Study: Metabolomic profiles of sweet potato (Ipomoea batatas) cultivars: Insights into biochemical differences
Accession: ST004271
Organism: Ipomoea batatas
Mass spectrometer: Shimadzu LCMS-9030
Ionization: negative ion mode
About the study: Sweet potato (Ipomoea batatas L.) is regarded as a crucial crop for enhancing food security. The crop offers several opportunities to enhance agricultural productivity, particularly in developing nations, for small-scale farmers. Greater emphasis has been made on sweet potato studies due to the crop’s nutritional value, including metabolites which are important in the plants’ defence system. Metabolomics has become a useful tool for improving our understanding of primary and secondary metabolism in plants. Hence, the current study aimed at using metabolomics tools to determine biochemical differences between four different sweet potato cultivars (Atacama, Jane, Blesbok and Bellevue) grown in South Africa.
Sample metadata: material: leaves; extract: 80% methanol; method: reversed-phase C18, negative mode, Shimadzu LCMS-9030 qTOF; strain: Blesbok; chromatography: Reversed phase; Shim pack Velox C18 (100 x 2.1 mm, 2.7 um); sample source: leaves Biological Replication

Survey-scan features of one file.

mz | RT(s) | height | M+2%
397.0495 | 373 | 1.8e3 | -
676.4830 | 373 | 1.4e3 | -
774.2849 | 373 | 1.2e3 | -
809.4282 | 373 | 9.9e2 | -
723.6976 | 373 | 2.9e3 | -
722.9346 | 373 | 2.5e3 | -
723.9699 | 373 | 2.1e3 | -
793.4267 | 373 | 1.1e3 | -
724.3260 | 373 | 2.2e3 | -
713.4631 | 373 | 1.6e3 | -
724.4554 | 373 | 1.5e3 | -
724.1305 | 373 | 1.4e3 | -
724.6597 | 373 | 1.1e3 | -
676.5069 | 373 | 2.6e3 | -
765.3923 | 373 | 2.5e3 | -
712.4725 | 373 | 1.7e3 | -
721.7716 | 373 | 1.7e3 | -
724.5445 | 373 | 1.6e3 | -
461.1523 | 373 | 1.5e3 | -
676.2832 | 373 | 1.3e3 | -
740.3636 | 373 | 1.2e3 | -
676.1392 | 373 | 9.2e2 | -
721.8000 | 373 | 3.8e3 | -
722.4976 | 373 | 3.5e3 | -
721.8625 | 373 | 3.3e3 | -
723.5714 | 373 | 2.4e3 | -
716.3443 | 373 | 2.0e3 | -
725.5362 | 373 | 1.9e3 | -
676.2515 | 373 | 1.1e3 | -
788.3534 | 373 | 1.0e3 | -
724.0023 | 374 | 1.4e3 | -
724.9058 | 374 | 1.4e3 | -
789.5166 | 374 | 9.6e2 | -
722.7168 | 374 | 3.5e3 | -
793.4337 | 374 | 1.7e3 | -
675.6476 | 374 | 1.6e3 | -
724.6998 | 374 | 1.2e3 | -
808.6865 | 374 | 1.1e3 | -
808.4874 | 374 | 1.6e3 | -
726.3763 | 374 | 1.1e3 | -
